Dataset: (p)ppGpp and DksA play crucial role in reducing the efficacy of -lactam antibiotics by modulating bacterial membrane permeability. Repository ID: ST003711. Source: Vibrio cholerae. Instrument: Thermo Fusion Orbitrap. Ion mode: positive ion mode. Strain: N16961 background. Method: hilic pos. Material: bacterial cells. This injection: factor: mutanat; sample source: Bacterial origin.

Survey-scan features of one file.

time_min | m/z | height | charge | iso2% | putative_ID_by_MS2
3.86 | 152.0568 | 3.0e6 | 1 | - | C5H6N5O+
3.86 | 190.0127 | 1.6e6 | 1 | 8 |
3.86 | 174.0386 | 1.4e5 | 1 | - |
3.86 | 341.0620 | 1.2e5 | 1 | 9 |
3.86 | 227.9684 | 9.2e4 | - | - |
3.86 | 303.1061 | 8.7e4 | 1 | - |
3.95 | 285.0830 | 1.3e5 | 1 | - |
4.07 | 114.8928 | 1.1e5 | - | - |
4.10 | 139.0504 | 1.1e6 | 1 | - | Urocanic acid, C6H6N2O2 [M+H]+
4.13 | 112.8959 | 3.3e5 | - | - |
4.13 | 233.1748 | 2.5e5 | - | - | C12H25O4+
4.13 | 80.0496 | 1.8e5 | - | - | C5H6N+
4.22 | 244.0928 | 1.3e5 | 1 | - |
4.22 | 112.0507 | 8.9e4 | - | - |
4.25 | 150.1127 | 8.5e5 | 1 | - |
4.37 | 473.2648 | 9.7e4 | 1 | - |
4.49 | 356.1201 | 1.5e5 | 1 | - | C13H18N5O7+
4.52 | 166.0864 | 1.4e6 | 1 | 1 | C9H12NO2+
4.52 | 120.0809 | 3.8e5 | 1 | - | C8H10N+
4.52 | 394.0761 | 1.3e5 | 1 | - |
4.57 | 260.0531 | 2.3e5 | 1 | 8 |
4.60 | 205.0972 | 1.1e5 | 1 | - | Tryptophan, C11H12N2O2 [M+H]+
4.63 | 132.1020 | 1.6e6 | 1 | - | C6H14NO2+
4.63 | 86.0966 | 3.1e5 | 1 | - | C5H12N+
4.66 | 285.0830 | 9.6e4 | 1 | - |
4.69 | 162.0761 | 1.0e5 | 1 | - |
4.72 | 395.9875 | 1.1e5 | 1 | 44 |
4.72 | 342.1521 | 9.8e4 | - | - |
4.81 | 605.1466 | 5.5e5 | 1 | 6 | C20H26KN10O10+
4.81 | 285.0962 | 1.1e5 | 1 | 8 |
4.84 | 284.0991 | 6.7e6 | 1 | 1 | C10H14N5O5+
4.84 | 322.0551 | 2.8e6 | 1 | 7 | C10H13KN5O5+
4.84 | 152.0568 | 1.8e6 | 1 | - |
4.84 | 567.1907 | 5.5e5 | 1 | 4 | C20H27N10O10+
4.84 | 306.0809 | 2.5e5 | 1 | - | C10H13N5NaO5+
4.84 | 679.0791 | 1.0e5 | 1 | 47 |
4.84 | 643.1024 | 9.6e4 | 1 | 16 |
4.84 | 589.1727 | 9.0e4 | 1 | - |
4.87 | 244.1115 | 1.3e5 | 1 | 5 | C10H18N3O2S+
4.90 | 360.0107 | 1.2e5 | 1 | 15 |
5.14 | 143.1180 | 3.9e5 | 1 | - | C7H15N2O+
5.14 | 229.1547 | 1.9e5 | 1 | - |
5.14 | 144.1020 | 1.2e5 | 1 | - |
5.14 | 307.0440 | 1.0e5 | 1 | - |
5.17 | 118.0864 | 3.9e5 | 1 | - |
5.17 | 241.2036 | 8.9e4 | - | - |
5.20 | 186.1601 | 2.2e5 | - | - |
5.23 | 150.0585 | 4.7e5 | 1 | - | Methionine, C5H11NO2S [M+H]+
5.26 | 158.1541 | 1.2e6 | 1 | - |
5.32 | 74.0966 | 1.3e5 | 1 | - |
5.32 | 114.8928 | 1.1e5 | - | - |
5.38 | 112.8959 | 3.4e5 | - | - |
5.40 | 138.0550 | 1.1e5 | 1 | - | C7H8NO2+
5.46 | 118.0864 | 6.2e5 | 1 | - | C5H12NO2+
5.46 | 72.0809 | 1.6e5 | 1 | - |
5.49 | 129.1023 | 1.6e5 | - | - | C6H13N2O+
5.49 | 215.1390 | 1.3e5 | - | - | C10H19N2O3+
5.52 | 247.0579 | 1.5e6 | 1 | 2 |
5.52 | 182.0813 | 6.0e5 | 1 | - | Tyrosine, C9H11NO3 [M+H]+
5.52 | 285.0137 | 4.4e5 | 1 | 8 |
5.52 | 322.9695 | 3.0e5 | 1 | 16 |
5.52 | 306.9956 | 1.2e5 | - | - |
5.52 | 396.9021 | 1.0e5 | - | - |
5.52 | 269.0397 | 9.8e4 | - | - |
5.52 | 199.1077 | 8.9e4 | - | - | C9H15N2O3+
5.58 | 116.0708 | 1.0e6 | 1 | - |
5.58 | 258.1700 | 2.6e5 | 1 | - | C13H24NO4+
5.58 | 175.1441 | 1.8e5 | - | - | C8H19N2O2+
5.58 | 473.2647 | 1.3e5 | 1 | - |
5.58 | 99.0918 | 1.1e5 | - | - |
5.61 | 159.1129 | 3.1e5 | 1 | - | C7H15N2O2+
5.64 | 181.0285 | 2.2e5 | 1 | - |
5.70 | 197.0009 | 6.8e5 | - | - |
5.70 | 199.0012 | 2.1e5 | 1 | 36 |
5.70 | 173.9848 | 1.2e5 | - | - |
5.70 | 310.9017 | 9.0e4 | - | - |
5.73 | 140.0020 | 2.5e5 | 1 | - |
5.73 | 215.2230 | 1.4e5 | - | - | C11H27N4+
5.76 | 136.9403 | 3.6e5 | 1 | - |
5.76 | 234.9172 | 8.6e4 | - | - |
5.82 | 141.1135 | 1.4e5 | 1 | - | Methenamine, C6H12N4 [M+H]+
5.85 | 203.2230 | 1.9e5 | 1 | - | Spermine, C10H26N4 [M+H]+
5.91 | 161.0921 | 9.2e4 | - | - |
5.94 | 143.0816 | 2.4e5 | - | - |
5.94 | 261.1445 | 1.2e5 | 1 | - |
5.94 | 786.1645 | 9.9e4 | 1 | - |
5.97 | 210.9406 | 1.4e5 | - | - |
5.97 | 768.1225 | 1.3e5 | 1 | - | Coenzyme a, C21H36N7O16P3S [M+H]+
6.00 | 155.9744 | 6.1e5 | - | - |
6.00 | 680.1100 | 2.5e5 | - | - | C20H32N3O19P2+
6.00 | 194.1176 | 1.2e5 | - | - | C11H16NO2+
6.00 | 718.0661 | 1.1e5 | - | - |
6.03 | 90.0551 | 5.1e5 | - | - |
6.03 | 104.1071 | 1.7e5 | - | - | C5H14NO [M]+
6.03 | 276.1078 | 9.5e4 | - | - |
6.06 | 608.0890 | 9.9e5 | 1 | - |
6.06 | 560.0791 | 9.3e5 | 1 | 4 | C15H24N5O14P2+
6.06 | 755.1420 | 6.9e5 | 1 | - | C22H35N4O23S+
6.06 | 646.0448 | 5.1e5 | 1 | - |
6.06 | 223.9722 | 2.8e5 | - | - |
